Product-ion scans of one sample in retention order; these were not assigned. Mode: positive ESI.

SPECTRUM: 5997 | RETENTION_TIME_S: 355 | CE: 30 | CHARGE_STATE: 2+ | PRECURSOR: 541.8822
| m/z | I(rel) |
| ----- | ----- |
| 349.187 | 11 |
| 356.772 | 21 |
| 378.785 | 57 |
| 379.287 | 24 |
| 393.211 | 12 |
| 400.798 | 59 |
| 401.299 | 26 |
| 401.801 | 8 |
| 422.811 | 27 |
| 423.312 | 14 |
| 437.239 | 11 |
| 444.824 | 20 |
| 445.325 | 8 |
| 466.840 | 9 |
| 481.265 | 9 |
| 541.882 | 100 |
| 602.498 | 8 |
| 646.528 | 10 |
| 690.551 | 17 |
| 734.579 | 15 |
| 778.610 | 9 |
| 1060.767 | 11 |

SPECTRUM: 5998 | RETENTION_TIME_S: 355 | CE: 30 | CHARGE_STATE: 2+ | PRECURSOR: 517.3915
| m/z | I(rel) |
| ----- | ----- |
| 133.087 | 27 |
| 426.397 | 23 |
| 448.370 | 11 |
| 514.448 | 29 |
| 558.475 | 30 |
| 602.505 | 56 |
| 603.503 | 22 |
| 646.531 | 44 |
| 647.525 | 11 |
| 690.559 | 20 |
| 708.576 | 11 |
| 734.574 | 15 |
| 752.598 | 25 |
| 753.596 | 10 |
| 796.614 | 54 |
| 797.619 | 27 |
| 840.646 | 100 |
| 841.643 | 35 |
| 884.668 | 83 |
| 885.673 | 38 |
| 928.695 | 24 |
| 929.703 | 13 |

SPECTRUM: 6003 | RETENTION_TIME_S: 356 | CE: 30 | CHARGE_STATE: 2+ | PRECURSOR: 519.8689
| m/z | I(rel) |
| ----- | ----- |
| 305.159 | 9 |
| 349.186 | 14 |
| 356.772 | 32 |
| 357.273 | 11 |
| 378.785 | 59 |
| 379.287 | 29 |
| 393.210 | 12 |
| 400.798 | 36 |
| 401.300 | 16 |
| 422.812 | 31 |
| 423.312 | 15 |
| 437.239 | 11 |
| 444.824 | 14 |
| 466.837 | 10 |
| 519.869 | 100 |
| 602.502 | 10 |
| 646.527 | 18 |
| 690.552 | 25 |
| 691.562 | 9 |
| 734.579 | 18 |
| 1016.750 | 22 |
| 1017.755 | 14 |

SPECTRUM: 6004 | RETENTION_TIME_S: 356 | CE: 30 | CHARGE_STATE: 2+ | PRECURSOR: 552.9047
| m/z | I(rel) |
| ----- | ----- |
| 470.415 | 24 |
| 514.445 | 36 |
| 515.443 | 23 |
| 558.473 | 53 |
| 602.502 | 51 |
| 603.503 | 22 |
| 646.535 | 87 |
| 690.554 | 59 |
| 691.553 | 25 |
| 734.582 | 24 |
| 778.604 | 23 |
| 840.641 | 30 |
| 884.674 | 52 |
| 885.671 | 21 |
| 928.699 | 60 |
| 929.703 | 41 |
| 972.722 | 71 |
| 973.730 | 30 |
| 1016.741 | 28 |
| 1060.773 | 21 |
| 1082.755 | 100 |
| 1083.766 | 53 |

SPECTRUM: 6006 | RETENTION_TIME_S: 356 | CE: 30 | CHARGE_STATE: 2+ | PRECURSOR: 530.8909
| m/z | I(rel) |
| ----- | ----- |
| 133.086 | 26 |
| 470.423 | 18 |
| 514.446 | 38 |
| 558.474 | 69 |
| 559.475 | 25 |
| 602.502 | 91 |
| 603.505 | 31 |
| 646.527 | 79 |
| 647.531 | 27 |
| 690.555 | 44 |
| 691.556 | 17 |
| 734.582 | 20 |
| 796.613 | 25 |
| 840.640 | 53 |
| 841.646 | 22 |
| 884.668 | 81 |
| 885.669 | 38 |
| 928.695 | 80 |
| 929.698 | 45 |
| 972.728 | 32 |
| 1038.730 | 100 |
| 1039.736 | 54 |

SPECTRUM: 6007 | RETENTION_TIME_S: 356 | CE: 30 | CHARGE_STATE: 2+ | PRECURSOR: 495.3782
| m/z | I(rel) |
| ----- | ----- |
| 133.086 | 34 |
| 184.074 | 21 |
| 369.699 | 18 |
| 382.371 | 15 |
| 426.397 | 29 |
| 514.451 | 37 |
| 558.477 | 32 |
| 559.480 | 17 |
| 602.505 | 34 |
| 646.527 | 17 |
| 690.548 | 21 |
| 708.576 | 19 |
| 752.592 | 68 |
| 753.594 | 25 |
| 796.614 | 100 |
| 797.616 | 44 |
| 798.621 | 15 |
| 840.647 | 73 |
| 841.644 | 47 |
| 859.525 | 15 |
| 884.676 | 26 |
| 885.669 | 16 |

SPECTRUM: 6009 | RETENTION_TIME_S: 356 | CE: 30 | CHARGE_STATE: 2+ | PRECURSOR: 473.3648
| m/z | I(rel) |
| ----- | ----- |
| 133.087 | 31 |
| 361.196 | 69 |
| 362.198 | 18 |
| 382.369 | 38 |
| 426.395 | 70 |
| 427.403 | 22 |
| 514.445 | 28 |
| 625.374 | 25 |
| 646.526 | 33 |
| 664.538 | 35 |
| 669.411 | 20 |
| 690.558 | 27 |
| 708.562 | 91 |
| 709.570 | 29 |
| 727.446 | 23 |
| 752.591 | 90 |
| 753.596 | 48 |
| 771.477 | 26 |
| 796.615 | 100 |
| 797.622 | 43 |
| 815.504 | 26 |
| 840.648 | 23 |

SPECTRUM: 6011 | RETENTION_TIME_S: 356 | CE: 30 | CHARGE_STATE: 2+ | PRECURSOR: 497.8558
| m/z | I(rel) |
| ----- | ----- |
| 305.158 | 11 |
| 356.772 | 30 |
| 357.273 | 12 |
| 378.784 | 36 |
| 379.286 | 15 |
| 400.798 | 39 |
| 401.300 | 18 |
| 422.811 | 17 |
| 423.312 | 9 |
| 444.824 | 12 |
| 445.327 | 7 |
| 481.264 | 8 |
| 497.856 | 100 |
| 514.448 | 6 |
| 569.316 | 6 |
| 602.501 | 10 |
| 646.527 | 11 |
| 690.553 | 21 |
| 691.559 | 8 |
| 734.580 | 11 |
| 972.724 | 23 |
| 973.728 | 13 |

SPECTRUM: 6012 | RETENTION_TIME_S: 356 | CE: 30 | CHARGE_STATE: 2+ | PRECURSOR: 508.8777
| m/z | I(rel) |
| ----- | ----- |
| 133.087 | 30 |
| 470.419 | 23 |
| 514.450 | 53 |
| 558.474 | 85 |
| 559.477 | 21 |
| 602.501 | 80 |
| 603.504 | 33 |
| 646.525 | 70 |
| 647.528 | 30 |
| 690.553 | 24 |
| 752.594 | 16 |
| 753.612 | 15 |
| 796.618 | 59 |
| 840.641 | 71 |
| 841.650 | 35 |
| 884.672 | 76 |
| 885.674 | 37 |
| 928.699 | 27 |
| 929.706 | 17 |
| 994.704 | 100 |
| 995.707 | 67 |
| 996.712 | 19 |

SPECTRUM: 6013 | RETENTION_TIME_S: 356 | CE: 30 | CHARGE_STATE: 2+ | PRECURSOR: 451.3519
| m/z | I(rel) |
| ----- | ----- |
| 97.102 | 15 |
| 133.087 | 39 |
| 311.261 | 14 |
| 382.370 | 34 |
| 426.395 | 71 |
| 427.398 | 20 |
| 558.476 | 14 |
| 581.354 | 19 |
| 602.509 | 17 |
| 620.511 | 27 |
| 646.528 | 18 |
| 664.542 | 70 |
| 683.418 | 24 |
| 690.551 | 17 |
| 708.565 | 100 |
| 709.567 | 34 |
| 727.445 | 28 |
| 752.592 | 82 |
| 753.598 | 39 |
| 771.471 | 14 |
| 796.622 | 40 |
| 797.614 | 20 |

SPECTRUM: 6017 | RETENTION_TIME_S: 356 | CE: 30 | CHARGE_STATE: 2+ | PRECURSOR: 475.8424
| m/z | I(rel) |
| ----- | ----- |
| 338.343 | 6 |
| 356.774 | 11 |
| 378.785 | 39 |
| 379.287 | 19 |
| 382.369 | 6 |
| 400.799 | 26 |
| 401.299 | 12 |
| 422.810 | 29 |
| 423.312 | 14 |
| 426.395 | 7 |
| 437.237 | 6 |
| 444.826 | 6 |
| 475.842 | 100 |
| 481.263 | 6 |
| 514.450 | 6 |
| 525.287 | 10 |
| 569.315 | 7 |
| 613.344 | 7 |
| 690.549 | 10 |
| 734.580 | 11 |
| 928.697 | 16 |
| 929.689 | 8 |

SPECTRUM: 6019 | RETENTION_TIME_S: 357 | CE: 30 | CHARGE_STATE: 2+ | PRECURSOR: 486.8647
| m/z | I(rel) |
| ----- | ----- |
| 133.087 | 22 |
| 319.111 | 20 |
| 375.174 | 59 |
| 470.424 | 19 |
| 514.449 | 51 |
| 515.452 | 13 |
| 558.474 | 66 |
| 559.478 | 19 |
| 602.504 | 58 |
| 603.505 | 17 |
| 646.532 | 34 |
| 690.557 | 15 |
| 708.566 | 17 |
| 752.592 | 36 |
| 796.611 | 58 |
| 797.620 | 27 |
| 840.640 | 61 |
| 841.643 | 26 |
| 884.661 | 29 |
| 885.677 | 13 |
| 950.681 | 100 |
| 951.680 | 47 |

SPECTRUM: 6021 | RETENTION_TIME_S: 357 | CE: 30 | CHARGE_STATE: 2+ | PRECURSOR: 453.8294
| m/z | I(rel) |
| ----- | ----- |
| 338.344 | 6 |
| 356.772 | 11 |
| 357.273 | 4 |
| 378.785 | 11 |
| 379.286 | 5 |
| 382.370 | 8 |
| 400.798 | 40 |
| 401.300 | 20 |
| 422.811 | 12 |
| 423.313 | 6 |
| 426.396 | 11 |
| 453.830 | 100 |
| 481.263 | 14 |
| 514.449 | 4 |
| 525.289 | 10 |
| 569.315 | 10 |
| 690.554 | 8 |
| 734.581 | 4 |
| 778.606 | 8 |
| 779.609 | 4 |
| 884.669 | 14 |
| 885.645 | 5 |

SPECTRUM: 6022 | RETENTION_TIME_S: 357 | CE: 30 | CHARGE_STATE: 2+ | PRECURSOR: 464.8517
| m/z | I(rel) |
| ----- | ----- |
| 133.086 | 30 |
| 338.347 | 26 |
| 382.368 | 23 |
| 426.398 | 29 |
| 470.424 | 56 |
| 471.428 | 21 |
| 514.447 | 92 |
| 558.475 | 66 |
| 559.475 | 25 |
| 602.500 | 63 |
| 603.504 | 17 |
| 646.526 | 49 |
| 664.545 | 19 |
| 708.559 | 61 |
| 752.590 | 97 |
| 753.594 | 42 |
| 796.622 | 100 |
| 797.620 | 43 |
| 840.645 | 46 |
| 841.643 | 24 |
| 906.646 | 72 |
| 907.652 | 33 |

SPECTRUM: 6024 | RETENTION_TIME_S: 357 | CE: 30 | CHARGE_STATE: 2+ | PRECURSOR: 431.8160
| m/z | I(rel) |
| ----- | ----- |
| 133.086 | 5 |
| 253.651 | 5 |
| 319.111 | 4 |
| 338.342 | 8 |
| 378.785 | 47 |
| 379.288 | 27 |
| 379.785 | 3 |
| 382.371 | 9 |
| 400.798 | 13 |
| 401.298 | 9 |
| 426.398 | 20 |
| 427.400 | 9 |
| 431.817 | 100 |
| 437.236 | 12 |
| 438.241 | 4 |
| 481.264 | 12 |
| 525.289 | 10 |
| 595.793 | 3 |
| 734.581 | 18 |
| 735.589 | 6 |
| 840.641 | 30 |
| 841.632 | 9 |

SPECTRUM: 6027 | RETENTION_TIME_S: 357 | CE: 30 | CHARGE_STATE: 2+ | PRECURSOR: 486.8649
| m/z | I(rel) |
| ----- | ----- |
| 133.087 | 19 |
| 319.111 | 21 |
| 375.173 | 48 |
| 470.424 | 23 |
| 514.449 | 47 |
| 515.452 | 12 |
| 558.474 | 56 |
| 559.477 | 13 |
| 602.500 | 50 |
| 603.509 | 21 |
| 646.523 | 20 |
| 690.554 | 15 |
| 752.597 | 26 |
| 753.590 | 14 |
| 796.616 | 50 |
| 797.612 | 23 |
| 840.647 | 51 |
| 841.649 | 28 |
| 884.671 | 24 |
| 950.679 | 100 |
| 951.679 | 45 |
| 952.683 | 15 |

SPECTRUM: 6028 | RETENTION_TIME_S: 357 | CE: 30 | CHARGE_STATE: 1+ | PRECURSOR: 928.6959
| m/z | I(rel) |
| ----- | ----- |
| 320.332 | 2 |
| 322.348 | 5 |
| 338.343 | 2 |
| 382.367 | 1 |
| 426.397 | 2 |
| 470.422 | 5 |
| 471.427 | 1 |
| 514.448 | 16 |
| 515.451 | 3 |
| 558.475 | 28 |
| 559.479 | 6 |
| 602.501 | 51 |
| 603.505 | 12 |
| 646.527 | 49 |
| 647.532 | 12 |
| 690.553 | 25 |
| 691.556 | 7 |
| 734.579 | 12 |
| 735.585 | 4 |
| 778.607 | 4 |
| 779.603 | 1 |
| 928.696 | 100 |

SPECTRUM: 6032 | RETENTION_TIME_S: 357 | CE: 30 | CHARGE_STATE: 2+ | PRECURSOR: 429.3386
| m/z | I(rel) |
| ----- | ----- |
| 133.086 | 26 |
| 145.124 | 21 |
| 338.344 | 38 |
| 382.368 | 58 |
| 383.376 | 16 |
| 426.396 | 24 |
| 551.343 | 17 |
| 558.469 | 15 |
| 602.506 | 19 |
| 603.507 | 17 |
| 620.512 | 74 |
| 621.519 | 22 |
| 639.396 | 32 |
| 646.527 | 24 |
| 664.539 | 100 |
| 665.540 | 36 |
| 683.420 | 23 |
| 708.563 | 84 |
| 709.571 | 45 |
| 752.596 | 35 |
| 753.603 | 17 |
| 840.629 | 18 |

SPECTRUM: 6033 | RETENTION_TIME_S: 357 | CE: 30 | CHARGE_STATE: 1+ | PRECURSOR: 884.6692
| m/z | I(rel) |
| ----- | ----- |
| 322.348 | 5 |
| 338.341 | 3 |
| 382.370 | 3 |
| 426.395 | 5 |
| 470.422 | 11 |
| 514.448 | 29 |
| 515.451 | 6 |
| 545.219 | 7 |
| 546.223 | 10 |
| 547.234 | 9 |
| 558.475 | 31 |
| 559.478 | 8 |
| 602.501 | 44 |
| 603.504 | 11 |
| 606.245 | 7 |
| 607.256 | 7 |
| 646.527 | 30 |
| 647.530 | 9 |
| 690.554 | 22 |
| 691.557 | 6 |
| 734.579 | 8 |
| 884.670 | 100 |

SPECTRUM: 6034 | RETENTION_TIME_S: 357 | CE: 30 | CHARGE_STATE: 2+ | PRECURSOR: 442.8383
| m/z | I(rel) |
| ----- | ----- |
| 95.086 | 16 |
| 133.087 | 35 |
| 284.296 | 34 |
| 338.342 | 29 |
| 382.370 | 28 |
| 426.397 | 38 |
| 470.424 | 71 |
| 471.425 | 21 |
| 514.445 | 63 |
| 558.475 | 38 |
| 602.496 | 31 |
| 603.503 | 17 |
| 646.532 | 29 |
| 664.538 | 39 |
| 665.546 | 27 |
| 690.554 | 26 |
| 708.564 | 100 |
| 709.569 | 29 |
| 752.588 | 91 |
| 753.594 | 47 |
| 796.620 | 42 |
| 797.628 | 30 |

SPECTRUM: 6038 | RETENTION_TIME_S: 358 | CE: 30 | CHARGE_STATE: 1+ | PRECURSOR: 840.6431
| m/z | I(rel) |
| ----- | ----- |
| 89.060 | 3 |
| 184.074 | 6 |
| 322.347 | 4 |
| 338.343 | 7 |
| 382.369 | 8 |
| 426.396 | 14 |
| 470.422 | 19 |
| 471.425 | 4 |
| 514.449 | 32 |
| 515.451 | 7 |
| 558.475 | 23 |
| 559.478 | 6 |
| 602.501 | 21 |
| 603.505 | 6 |
| 646.527 | 28 |
| 647.531 | 6 |
| 690.554 | 12 |
| 691.556 | 4 |
| 734.581 | 7 |
| 778.604 | 3 |
| 822.635 | 4 |
| 840.644 | 100 |

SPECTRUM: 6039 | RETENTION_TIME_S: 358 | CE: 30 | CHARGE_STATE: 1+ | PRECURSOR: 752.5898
| m/z | I(rel) |
| ----- | ----- |
| 89.060 | 3 |
| 176.129 | 2 |
| 320.332 | 2 |
| 322.348 | 3 |
| 338.343 | 19 |
| 339.347 | 3 |
| 368.353 | 4 |
| 382.369 | 30 |
| 383.375 | 5 |
| 426.396 | 61 |
| 427.399 | 10 |
| 470.423 | 6 |
| 514.449 | 4 |
| 558.474 | 3 |
| 602.500 | 4 |
| 646.527 | 32 |
| 647.533 | 8 |
| 690.553 | 14 |
| 691.559 | 3 |
| 734.581 | 9 |
| 735.586 | 3 |
| 752.591 | 100 |

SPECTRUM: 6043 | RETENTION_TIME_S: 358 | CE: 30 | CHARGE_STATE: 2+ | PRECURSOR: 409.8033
| m/z | I(rel) |
| ----- | ----- |
| 89.060 | 4 |
| 254.005 | 5 |
| 338.342 | 21 |
| 339.345 | 5 |
| 356.772 | 8 |
| 357.274 | 6 |
| 378.785 | 13 |
| 379.287 | 7 |
| 382.368 | 18 |
| 383.373 | 5 |
| 409.804 | 100 |
| 426.397 | 8 |
| 427.398 | 4 |
| 437.237 | 9 |
| 481.265 | 22 |
| 482.269 | 6 |
| 690.554 | 12 |
| 691.556 | 4 |
| 734.578 | 10 |
| 735.583 | 4 |
| 796.615 | 34 |
| 797.633 | 14 |

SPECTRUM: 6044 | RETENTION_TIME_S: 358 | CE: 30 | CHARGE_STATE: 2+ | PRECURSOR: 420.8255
| m/z | I(rel) |
| ----- | ----- |
| 89.060 | 100 |
| 121.461 | 13 |
| 133.087 | 22 |
| 147.625 | 16 |
| 173.480 | 16 |
| 270.310 | 24 |
| 338.343 | 41 |
| 376.260 | 26 |
| 382.371 | 45 |
| 418.040 | 15 |
| 426.396 | 36 |
| 470.423 | 46 |
| 514.446 | 18 |
| 558.479 | 29 |
| 602.506 | 19 |
| 620.513 | 40 |
| 647.546 | 18 |
| 664.537 | 59 |
| 665.542 | 21 |
| 708.563 | 83 |
| 709.572 | 32 |
| 752.592 | 53 |

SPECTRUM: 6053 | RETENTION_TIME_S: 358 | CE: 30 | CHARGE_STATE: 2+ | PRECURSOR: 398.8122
| m/z | I(rel) |
| ----- | ----- |
| 86.097 | 12 |
| 89.060 | 10 |
| 95.087 | 4 |
| 96.503 | 3 |
| 97.102 | 4 |
| 120.824 | 4 |
| 184.074 | 100 |
| 185.079 | 5 |
| 264.269 | 61 |
| 265.272 | 10 |
| 338.343 | 13 |
| 382.368 | 5 |
| 400.378 | 4 |
| 576.489 | 4 |
| 620.517 | 8 |
| 664.538 | 8 |
| 708.567 | 5 |

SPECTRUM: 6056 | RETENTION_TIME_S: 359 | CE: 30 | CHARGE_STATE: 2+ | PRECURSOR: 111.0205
| m/z | I(rel) |
| ----- | ----- |
| 77.999 | 28 |
| 79.498 | 27 |
| 87.004 | 76 |
| 88.004 | 58 |
| 88.503 | 100 |
| 89.002 | 11 |
| 89.507 | 47 |
| 90.507 | 19 |
| 91.006 | 46 |
| 97.010 | 16 |
| 98.512 | 63 |
| 99.014 | 8 |
| 99.513 | 86 |
| 100.011 | 91 |
| 100.510 | 23 |
| 111.021 | 75 |
| 113.964 | 22 |
| 115.964 | 8 |
| 116.962 | 8 |
| 131.534 | 8 |
| 131.975 | 11 |
| 154.991 | 11 |

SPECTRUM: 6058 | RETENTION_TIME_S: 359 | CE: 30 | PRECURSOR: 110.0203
| m/z | I(rel) |
| ----- | ----- |
| 42.034 | 30 |
| 68.994 | 2 |
| 77.001 | 1 |
| 77.999 | 33 |
| 78.999 | 4 |
| 86.007 | 3 |
| 87.004 | 100 |
| 88.005 | 30 |
| 89.009 | 2 |
| 90.008 | 2 |
| 91.006 | 2 |
| 96.009 | 3 |
| 97.010 | 9 |
| 98.014 | 5 |
| 99.014 | 5 |
| 100.012 | 5 |
| 110.020 | 34 |

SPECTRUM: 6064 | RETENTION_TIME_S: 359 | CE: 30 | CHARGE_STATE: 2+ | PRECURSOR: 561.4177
| m/z | I(rel) |
| ----- | ----- |
| 131.186 | 25 |
| 133.086 | 43 |
| 192.744 | 24 |
| 468.569 | 30 |
| 479.685 | 23 |
| 558.478 | 44 |
| 602.507 | 44 |
| 634.177 | 27 |
| 646.525 | 70 |
| 840.640 | 44 |
| 884.665 | 68 |
| 885.666 | 33 |
| 928.701 | 100 |
| 929.685 | 38 |
| 972.727 | 94 |
| 1016.741 | 29 |

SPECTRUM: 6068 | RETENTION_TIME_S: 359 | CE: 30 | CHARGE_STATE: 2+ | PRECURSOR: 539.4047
| m/z | I(rel) |
| ----- | ----- |
| 133.087 | 65 |
| 193.680 | 23 |
| 282.281 | 17 |
| 283.285 | 17 |
| 413.728 | 17 |
| 514.450 | 25 |
| 558.475 | 52 |
| 602.499 | 61 |
| 627.369 | 17 |
| 646.531 | 59 |
| 690.555 | 31 |
| 734.579 | 23 |
| 752.590 | 20 |
| 796.618 | 29 |
| 840.651 | 98 |
| 841.645 | 28 |
| 879.809 | 18 |
| 884.672 | 100 |
| 885.678 | 44 |
| 928.692 | 98 |
| 929.689 | 46 |
| 973.718 | 19 |

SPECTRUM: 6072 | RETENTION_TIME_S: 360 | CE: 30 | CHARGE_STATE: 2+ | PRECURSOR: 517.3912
| m/z | I(rel) |
| ----- | ----- |
| 112.553 | 13 |
| 133.086 | 22 |
| 162.002 | 10 |
| 194.863 | 10 |
| 381.512 | 10 |
| 444.267 | 13 |
| 470.419 | 21 |
| 514.451 | 24 |
| 558.474 | 44 |
| 564.450 | 11 |
| 602.501 | 39 |
| 603.508 | 20 |
| 646.524 | 25 |
| 690.552 | 21 |
| 752.588 | 30 |
| 796.612 | 58 |
| 797.625 | 22 |
| 840.643 | 100 |
| 841.646 | 43 |
| 884.662 | 88 |
| 885.675 | 50 |
| 928.693 | 26 |

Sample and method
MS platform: Thermo Orbitrap Exploris 120
Study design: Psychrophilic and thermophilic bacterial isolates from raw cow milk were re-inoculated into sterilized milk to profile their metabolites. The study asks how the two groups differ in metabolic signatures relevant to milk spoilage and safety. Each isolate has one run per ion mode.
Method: positive ion mode
Strain: isolate FR1
Treatment: thermophilic isolate inoculated, 55 C for 48 hours
Material: sterilized milk culture
Group: thermophile
Title: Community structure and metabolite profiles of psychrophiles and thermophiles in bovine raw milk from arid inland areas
